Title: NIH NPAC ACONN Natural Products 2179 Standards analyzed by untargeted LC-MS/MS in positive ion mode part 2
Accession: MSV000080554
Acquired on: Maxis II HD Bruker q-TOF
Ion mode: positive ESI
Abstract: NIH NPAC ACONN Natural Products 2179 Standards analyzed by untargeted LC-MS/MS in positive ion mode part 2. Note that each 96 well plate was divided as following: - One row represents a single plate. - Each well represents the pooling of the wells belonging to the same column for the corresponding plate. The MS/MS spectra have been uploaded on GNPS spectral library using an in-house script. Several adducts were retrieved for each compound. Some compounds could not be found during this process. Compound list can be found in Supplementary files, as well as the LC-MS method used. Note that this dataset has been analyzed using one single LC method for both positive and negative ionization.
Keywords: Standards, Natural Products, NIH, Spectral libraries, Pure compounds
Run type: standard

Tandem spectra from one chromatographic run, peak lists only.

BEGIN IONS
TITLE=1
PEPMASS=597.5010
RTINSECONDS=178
134.992 4
136.976 9
152.949 10
154.987 10
155.990 6
170.960 11
172.996 10
175.992 5
232.917 4
247.933 9
250.919 4
319.934 4
321.924 8
433.945 6
451.493 15
454.005 5
462.846 4
477.029 4
480.502 7
483.945 4
507.508 7
509.993 5
519.487 23
528.500 100
529.502 5
537.507 14
545.953 12
565.963 12
END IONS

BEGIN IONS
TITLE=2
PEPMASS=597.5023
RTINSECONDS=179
91.000 4
95.011 8
136.975 9
152.947 8
154.985 7
170.957 4
170.993 3
172.994 4
175.987 4
185.947 4
247.934 9
256.956 4
265.950 5
395.481 7
442.498 8
451.490 16
454.926 4
472.487 4
507.501 9
519.493 38
520.501 4
528.498 100
529.000 20
529.498 11
537.509 11
545.969 5
565.976 14
566.951 7
END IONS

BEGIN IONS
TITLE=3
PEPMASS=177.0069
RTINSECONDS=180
76.998 5
86.004 18
86.995 18
87.998 11
91.057 4
95.009 100
96.007 32
97.005 12
104.015 31
105.013 7
108.000 5
108.996 5
116.006 28
117.004 8
117.999 10
119.051 3
125.013 9
126.014 4
127.005 4
147.009 4
END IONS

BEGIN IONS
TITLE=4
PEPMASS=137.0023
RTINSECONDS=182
76.994 5
77.988 36
85.988 5
86.003 23
86.993 87
87.932 10
87.983 3
90.894 4
93.098 3
95.009 66
95.999 100
97.003 14
100.002 3
100.983 4
104.014 42
116.006 14
118.949 4
120.002 3
125.011 18
125.999 3
END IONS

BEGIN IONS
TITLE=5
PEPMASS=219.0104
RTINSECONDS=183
80.992 5
90.979 4
97.011 4
98.999 5
120.003 7
121.958 4
122.986 3
134.961 8
140.996 12
143.927 10
143.984 34
159.008 100
168.949 4
174.987 3
192.961 4
END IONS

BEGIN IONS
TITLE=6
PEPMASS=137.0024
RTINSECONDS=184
76.997 9
77.989 27
86.002 29
86.993 69
87.996 6
88.956 5
95.009 100
96.000 72
97.005 9
102.953 4
103.990 3
104.015 44
107.008 4
107.989 5
116.008 19
END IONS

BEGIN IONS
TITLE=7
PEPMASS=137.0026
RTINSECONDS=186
69.990 4
76.997 3
77.988 35
79.021 6
86.002 26
86.992 88
87.998 6
89.904 4
95.009 100
96.000 94
97.000 17
98.958 6
99.008 5
104.014 49
108.012 6
116.007 11
117.006 4
125.011 7
END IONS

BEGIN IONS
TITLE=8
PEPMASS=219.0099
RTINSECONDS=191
80.992 4
83.974 6
99.001 11
122.986 10
125.965 6
138.953 3
140.998 28
143.933 4
143.984 48
145.908 4
158.955 5
159.008 100
161.027 4
161.137 4
196.953 3
198.065 4
219.012 13
END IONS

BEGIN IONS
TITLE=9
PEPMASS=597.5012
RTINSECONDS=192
86.968 4
95.010 4
136.971 4
140.967 4
154.993 7
170.961 5
172.997 5
185.950 7
248.920 4
349.000 6
354.125 5
395.485 4
399.129 4
409.147 4
451.496 14
453.954 5
454.005 4
498.491 12
518.055 4
519.396 5
519.495 23
528.498 100
528.712 6
528.999 19
529.493 7
530.493 5
537.515 14
545.959 4
END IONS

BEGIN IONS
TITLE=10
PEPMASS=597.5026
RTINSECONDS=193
93.016 4
154.986 12
168.982 5
172.997 7
321.925 5
325.065 4
352.925 3
370.963 3
395.481 7
406.998 4
412.927 3
442.000 5
443.005 6
451.496 14
463.485 3
498.485 5
507.509 6
507.996 6
519.488 24
519.686 3
519.989 12
528.501 100
528.994 10
537.497 11
545.966 5
563.969 4
565.965 6
575.957 4
END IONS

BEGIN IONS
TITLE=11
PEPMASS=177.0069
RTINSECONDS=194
76.997 5
77.991 7
86.003 28
86.987 7
87.998 4
95.009 100
96.004 39
97.006 4
97.996 4
104.014 33
105.013 20
106.009 3
107.000 4
108.997 3
116.006 22
117.004 24
117.999 5
125.012 16
126.012 12
138.997 3
147.009 11
END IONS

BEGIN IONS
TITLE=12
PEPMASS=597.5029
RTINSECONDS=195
95.013 6
136.975 8
154.986 24
215.151 5
265.941 6
306.917 5
312.373 5
321.919 5
404.780 4
433.946 6
436.767 6
442.489 11
451.491 14
494.059 6
499.030 6
507.499 9
508.019 5
519.499 37
519.722 7
519.989 5
526.148 6
527.859 7
528.498 100
528.604 5
528.995 15
537.510 12
545.977 7
565.950 14
END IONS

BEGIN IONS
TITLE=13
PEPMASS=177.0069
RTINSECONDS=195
77.000 4
86.005 32
86.998 11
88.000 6
88.988 3
91.055 6
95.009 100
96.007 33
97.007 7
104.015 47
105.015 10
107.999 5
108.995 6
116.005 22
117.004 19
118.002 6
125.011 23
126.009 8
146.008 9
END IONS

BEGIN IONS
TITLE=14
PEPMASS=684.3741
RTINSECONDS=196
86.059 4
97.054 5
133.054 4
146.062 4
154.984 3
158.061 7
159.069 17
160.079 31
176.095 39
177.102 14
215.118 11
228.138 13
242.107 9
243.113 24
245.166 12
255.113 4
288.112 6
305.139 51
306.143 19
311.176 18
312.181 4
357.181 3
374.208 100
375.210 12
END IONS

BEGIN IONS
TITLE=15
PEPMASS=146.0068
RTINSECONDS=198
70.945 9
76.995 8
77.987 24
86.004 69
86.911 12
86.990 36
87.926 7
87.995 8
88.961 10
90.947 14
91.949 9
95.008 100
96.000 86
97.005 27
100.945 12
104.016 45
105.012 9
107.003 13
108.013 7
108.959 13
113.023 12
116.009 48
116.911 8
118.989 8
124.952 7
125.013 7
126.010 7
136.917 14
END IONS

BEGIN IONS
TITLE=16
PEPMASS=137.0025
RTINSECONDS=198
74.979 5
76.997 9
77.987 22
78.014 3
78.985 3
86.002 36
86.079 4
86.992 100
87.931 5
87.999 18
90.001 4
92.082 3
94.985 5
95.009 92
95.999 71
97.001 8
100.001 4
100.083 3
104.015 90
108.013 7
116.007 13
116.999 4
118.992 3
125.010 7
END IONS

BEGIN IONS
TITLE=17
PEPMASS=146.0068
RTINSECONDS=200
70.973 7
71.922 3
76.974 7
76.999 19
77.988 4
78.008 7
86.005 11
86.992 31
90.024 7
90.946 4
94.993 15
95.009 100
95.999 68
99.936 6
102.952 10
104.014 47
105.015 8
108.010 7
108.976 5
116.006 19
116.909 3
116.980 5
119.010 5
134.918 7
135.932 3
END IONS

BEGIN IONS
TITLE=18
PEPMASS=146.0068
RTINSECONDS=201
70.957 8
77.987 48
86.004 7
86.908 5
86.993 100
87.999 12
89.942 8
90.945 14
95.010 68
95.873 5
95.985 23
95.999 55
99.001 7
103.987 9
104.016 33
105.017 15
106.011 6
106.922 6
106.982 5
108.013 6
115.983 10
116.005 21
116.909 7
123.993 13
125.013 15
135.913 5
135.928 6
138.933 6
END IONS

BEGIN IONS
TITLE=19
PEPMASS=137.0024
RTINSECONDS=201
77.987 23
86.003 30
86.993 82
87.929 7
87.996 5
89.018 4
95.009 100
96.000 43
97.002 14
101.986 4
104.015 27
105.002 3
105.018 4
116.007 21
118.992 4
125.011 8
END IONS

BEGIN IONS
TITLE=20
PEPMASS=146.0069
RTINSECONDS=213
71.930 4
72.938 11
77.987 13
80.013 6
86.003 18
86.993 48
87.119 5
87.995 7
88.914 6
90.948 16
91.948 4
95.010 100
95.097 5
95.999 38
97.002 7
99.009 5
104.014 65
105.916 5
106.971 4
108.953 4
116.004 4
116.991 4
117.916 4
120.922 4
124.938 4
125.012 9
125.964 6
137.878 4
END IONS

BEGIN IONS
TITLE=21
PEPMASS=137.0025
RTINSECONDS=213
73.925 7
76.998 12
77.988 8
84.996 9
86.003 41
86.993 100
87.929 7
87.996 15
95.009 76
95.998 77
97.997 4
99.000 7
102.955 8
104.015 59
116.005 19
116.995 4
118.946 6
118.989 5
125.011 8
129.006 4
END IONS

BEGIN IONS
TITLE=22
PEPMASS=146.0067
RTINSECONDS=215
71.928 5
72.936 6
77.988 22
80.011 6
86.003 36
86.992 25
87.904 4
87.996 9
88.961 7
90.004 5
91.950 5
95.010 100
95.999 61
96.996 20
99.962 6
101.942 6
102.908 6
104.013 26
107.974 11
108.003 7
116.975 12
117.908 4
117.973 10
117.998 8
119.992 6
125.017 14
134.919 14
136.913 3
END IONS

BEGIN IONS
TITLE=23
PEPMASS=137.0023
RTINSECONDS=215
76.996 6
77.987 39
78.015 6
78.984 4
85.968 4
86.003 26
86.994 71
87.929 15
87.977 5
87.996 7
95.010 82
95.999 100
97.005 12
97.958 7
99.007 6
99.973 4
102.001 11
102.950 7
104.015 98
105.012 4
107.000 10
108.010 4
108.974 5
113.021 4
116.007 19
116.039 4
125.013 14
129.011 6
END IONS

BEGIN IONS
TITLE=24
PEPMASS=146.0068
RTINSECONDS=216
70.958 8
77.987 33
85.981 7
86.006 43
86.984 15
87.003 12
88.002 9
88.958 6
90.950 10
91.951 10
95.010 100
95.998 44
99.073 6
101.945 6
104.014 71
105.013 13
105.921 6
107.003 9
108.959 3
116.007 26
116.910 4
116.982 4
118.925 11
125.013 4
126.976 4
134.004 9
136.965 4
140.954 8
END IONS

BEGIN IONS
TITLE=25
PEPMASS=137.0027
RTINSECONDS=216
70.998 6
77.988 42
78.976 3
80.012 4
85.987 5
86.003 36
86.993 50
87.891 4
88.001 12
88.994 5
89.989 5
95.009 90
95.998 100
97.004 12
99.008 9
100.007 4
100.982 3
104.013 73
105.005 14
107.000 5
109.991 6
116.005 28
118.000 4
125.011 14
END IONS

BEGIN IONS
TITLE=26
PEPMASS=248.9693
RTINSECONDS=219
74.931 23
89.903 12
92.902 5
105.919 8
126.937 8
128.922 18
140.950 9
140.991 10
143.010 6
154.880 5
155.893 21
170.914 58
170.960 23
170.994 18
171.907 7
171.973 7
173.904 40
175.099 12
188.926 100
189.002 8
189.068 14
190.964 8
191.911 19
206.939 9
END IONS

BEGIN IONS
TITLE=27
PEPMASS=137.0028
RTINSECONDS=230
74.091 14
77.990 25
83.102 7
86.004 19
86.961 10
86.975 13
86.993 85
87.929 6
87.982 12
95.009 79
95.085 6
95.999 100
97.003 31
97.993 6
98.987 7
102.956 11
104.015 77
116.007 21
118.001 6
118.952 9
119.002 6
125.011 5
END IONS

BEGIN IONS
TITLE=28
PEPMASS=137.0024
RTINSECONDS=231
72.939 4
77.986 21
86.004 25
86.993 48
87.994 5
92.947 5
95.009 100
95.999 70
97.000 8
100.000 4
102.954 4
104.013 27
106.996 4
116.007 4
125.010 3
END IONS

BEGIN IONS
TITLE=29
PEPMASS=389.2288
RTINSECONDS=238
82.037 14
95.084 38
105.072 13
107.085 21
123.081 16
135.118 12
149.025 28
161.060 22
163.075 17
175.077 16
179.038 15
189.058 18
203.110 15
205.052 35
221.119 44
245.122 13
249.113 17
253.197 25
267.128 15
269.116 12
269.218 15
271.204 30
273.111 16
349.239 100
350.243 20
353.179 13
367.249 19
371.188 68
END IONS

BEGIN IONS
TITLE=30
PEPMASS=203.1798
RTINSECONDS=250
79.054 22
81.070 13
91.054 49
93.079 7
95.024 8
95.087 18
105.026 12
105.046 12
105.071 60
106.076 7
107.086 33
115.053 7
117.070 17
118.053 7
119.085 66
121.103 25
123.118 8
131.084 21
132.089 7
133.103 32
134.107 11
135.123 7
145.086 7
145.105 8
147.120 50
161.136 43
185.076 9
203.183 100
END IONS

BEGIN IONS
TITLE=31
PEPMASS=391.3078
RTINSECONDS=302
75.025 1
79.020 14
79.876 1
85.100 1
91.057 1
93.036 2
95.014 2
97.101 1
105.031 2
113.031 1
116.918 1
117.073 2
127.101 1
141.004 1
150.017 2
155.938 1
167.036 2
170.965 1
171.036 1
207.017 1
312.211 2
312.326 1
333.179 1
349.315 2
350.857 2
372.804 1
388.172 2
391.308 100
END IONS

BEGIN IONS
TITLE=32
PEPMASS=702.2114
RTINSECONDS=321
73.047 19
91.058 36
149.045 10
167.056 34
223.065 43
224.064 10
225.045 73
226.043 14
267.002 10
281.052 13
283.033 13
285.010 50
286.011 15
297.083 13
299.062 91
300.062 22
301.058 10
303.021 9
355.070 100
356.072 18
359.028 55
360.027 8
371.102 61
372.104 15
373.100 12
429.092 47
430.091 9
445.121 16
END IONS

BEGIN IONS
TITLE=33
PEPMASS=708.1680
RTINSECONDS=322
73.045 1
92.056 2
107.965 2
110.070 1
189.002 1
199.149 1
225.063 2
226.054 2
236.158 2
279.180 2
282.280 1
288.011 4
308.969 2
352.216 2
362.023 1
363.026 2
374.104 1
406.358 2
415.843 1
467.244 2
605.089 1
605.202 1
670.356 2
671.524 1
698.990 1
702.544 1
706.043 1
708.174 100
END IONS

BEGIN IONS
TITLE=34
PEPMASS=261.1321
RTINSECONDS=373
92.944 5
106.039 6
117.948 5
120.087 9
122.927 5
124.943 7
140.936 5
154.948 30
156.963 12
166.957 5
170.997 21
172.956 8
178.989 6
182.922 5
182.955 4
192.876 7
194.013 18
195.016 5
212.022 6
218.963 6
219.123 5
220.879 8
223.883 4
228.892 7
230.868 8
233.907 8
256.886 6
261.131 100
END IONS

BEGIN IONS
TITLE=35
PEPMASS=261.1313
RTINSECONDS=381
77.044 5
92.911 4
104.912 4
105.955 4
107.085 5
116.974 5
142.949 4
152.985 11
154.948 4
157.003 4
162.981 6
170.964 4
170.997 22
171.995 5
172.961 16
176.036 5
188.976 4
189.009 4
194.015 12
195.016 5
200.953 4
206.903 4
210.887 6
217.161 4
228.891 4
238.878 4
246.984 5
261.132 100
END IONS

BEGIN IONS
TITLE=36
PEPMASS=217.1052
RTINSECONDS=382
76.934 11
80.949 39
95.953 8
112.911 26
116.975 29
130.926 12
133.930 17
141.917 11
153.932 27
153.961 8
158.960 7
161.934 11
217.104 100
END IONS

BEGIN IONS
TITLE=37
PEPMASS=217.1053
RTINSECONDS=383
80.948 12
96.899 9
116.906 12
134.935 10
135.926 5
144.055 12
150.969 11
172.109 14
201.125 9
217.106 100
END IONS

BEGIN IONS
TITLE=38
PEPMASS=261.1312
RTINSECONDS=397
74.940 10
79.020 5
91.056 4
95.951 4
103.963 3
105.946 4
107.052 13
109.051 4
121.067 7
122.947 4
123.936 6
136.081 4
152.940 3
156.962 5
164.951 4
165.092 3
170.998 14
172.959 5
180.985 8
182.947 6
183.026 4
189.005 5
194.013 7
210.894 3
228.898 4
237.998 4
238.875 3
261.132 100
END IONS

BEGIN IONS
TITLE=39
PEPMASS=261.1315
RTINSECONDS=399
92.951 3
108.044 4
116.974 3
123.118 5
124.932 2
133.065 3
133.106 5
134.928 7
139.925 2
140.922 4
152.982 5
154.950 9
154.980 2
155.062 3
155.947 7
156.965 3
170.997 12
172.989 4
180.983 3
182.940 3
184.939 3
189.007 5
189.091 6
194.012 11
204.006 4
238.881 5
246.906 4
261.130 100
END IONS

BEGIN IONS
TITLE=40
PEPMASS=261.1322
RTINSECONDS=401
79.020 3
91.962 4
115.966 4
116.976 7
118.961 3
123.927 3
133.103 8
133.976 7
140.945 3
154.948 11
156.963 11
161.087 5
164.069 5
164.112 3
170.994 22
176.002 3
184.945 3
189.008 4
189.091 6
191.206 5
194.009 8
210.893 3
215.889 4
220.171 4
238.005 3
243.885 3
245.157 6
261.132 100
END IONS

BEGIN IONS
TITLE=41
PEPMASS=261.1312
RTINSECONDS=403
82.945 4
110.063 7
116.970 9
122.029 6
125.938 4
129.070 4
149.058 3
149.082 4
154.948 10
156.963 4
170.963 4
170.996 13
171.981 3
172.957 7
174.972 8
178.937 3
189.008 4
192.873 6
194.012 8
200.947 3
203.148 4
208.075 3
220.864 5
228.892 16
233.898 4
238.877 11
246.897 4
261.131 100
END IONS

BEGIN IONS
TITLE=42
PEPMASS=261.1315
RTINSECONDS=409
79.014 11
92.913 3
92.947 3
95.084 3
96.086 4
105.071 4
107.051 4
110.959 5
116.974 8
121.065 2
122.075 2
124.929 3
133.104 3
142.981 3
147.086 8
149.919 3
152.984 11
154.946 4
156.971 3
171.000 5
187.945 3
189.097 3
194.020 2
200.955 3
203.010 4
206.115 3
220.177 6
261.132 100
END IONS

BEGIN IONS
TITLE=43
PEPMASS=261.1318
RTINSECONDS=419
79.021 6
81.073 5
102.942 4
103.922 4
105.070 5
134.929 4
136.070 3
145.064 6
154.949 4
161.094 3
166.958 4
170.993 4
172.993 3
173.098 11
174.950 4
184.941 4
189.010 4
190.987 4
193.993 8
194.009 9
201.052 4
204.108 7
206.082 4
233.890 3
238.879 5
246.901 5
251.912 5
261.130 100
END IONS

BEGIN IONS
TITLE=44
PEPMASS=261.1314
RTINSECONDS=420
93.041 5
107.951 4
115.077 3
116.972 7
119.079 4
121.066 4
122.062 3
123.040 3
124.941 4
124.965 3
131.050 4
133.064 3
142.083 4
147.079 5
152.985 8
155.952 4
156.048 3
162.987 4
170.998 22
172.989 3
176.002 4
189.090 3
192.873 4
194.012 10
206.118 3
210.882 6
246.911 3
261.131 100
END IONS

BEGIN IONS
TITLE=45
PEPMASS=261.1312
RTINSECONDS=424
74.935 3
92.945 10
105.070 8
107.048 5
113.950 5
115.967 11
131.036 3
148.078 3
152.985 6
155.055 4
156.966 6
158.940 5
164.946 3
170.934 5
170.964 3
170.995 12
172.954 3
173.090 3
185.046 4
189.008 5
192.875 3
194.015 4
204.027 3
204.103 3
210.889 6
228.066 4
251.915 3
261.131 100
END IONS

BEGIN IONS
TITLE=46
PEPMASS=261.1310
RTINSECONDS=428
79.020 10
81.068 4
92.950 5
94.944 3
102.036 6
104.049 3
105.036 4
119.053 4
144.098 3
147.084 5
151.109 4
152.954 3
152.987 6
154.950 4
162.089 4
162.983 4
170.995 11
176.003 3
180.986 3
188.146 5
192.987 3
214.951 3
215.866 3
219.126 3
220.168 5
233.905 3
257.013 6
261.131 100
END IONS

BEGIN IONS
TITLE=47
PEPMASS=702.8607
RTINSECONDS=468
90.977 44
158.965 52
226.953 100
227.954 4
294.938 12
362.927 45
430.916 31
431.920 3
498.904 4
END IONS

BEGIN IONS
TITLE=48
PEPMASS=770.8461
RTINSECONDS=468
90.977 38
158.965 51
226.952 100
294.941 8
362.929 31
430.919 33
498.908 12
566.886 6
END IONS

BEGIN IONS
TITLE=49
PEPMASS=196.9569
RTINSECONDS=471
69.936 14
72.934 17
84.959 10
103.955 12
108.956 10
109.968 9
110.962 12
111.981 24
113.963 20
118.937 9
130.963 10
132.903 21
133.912 16
134.958 100
137.976 9
139.991 12
140.930 10
141.924 9
141.951 23
150.950 22
152.966 53
154.952 9
155.932 9
168.961 21
169.876 8
173.981 10
174.953 11
178.953 13
END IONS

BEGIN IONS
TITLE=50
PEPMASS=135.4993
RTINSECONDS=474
70.957 5
71.929 5
72.936 62
77.988 18
79.013 4
85.945 5
86.005 23
86.993 32
88.912 5
88.968 5
90.948 69
95.009 100
95.029 6
95.107 8
95.999 53
97.003 10
98.984 7
99.007 6
100.944 11
104.014 31
105.919 4
108.955 12
115.981 4
116.994 6
117.977 4
118.950 4
125.000 5
125.964 11
END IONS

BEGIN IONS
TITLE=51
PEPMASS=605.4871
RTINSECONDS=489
95.012 3
123.991 5
137.924 4
152.949 50
154.949 4
155.933 17
168.960 7
170.958 100
171.959 4
172.957 6
173.944 8
188.969 18
247.937 8
319.932 4
321.935 4
339.937 5
433.944 5
489.480 6
536.480 6
544.487 4
545.490 79
545.990 20
546.492 7
565.963 8
566.487 16
567.486 5
575.489 13
575.985 8
END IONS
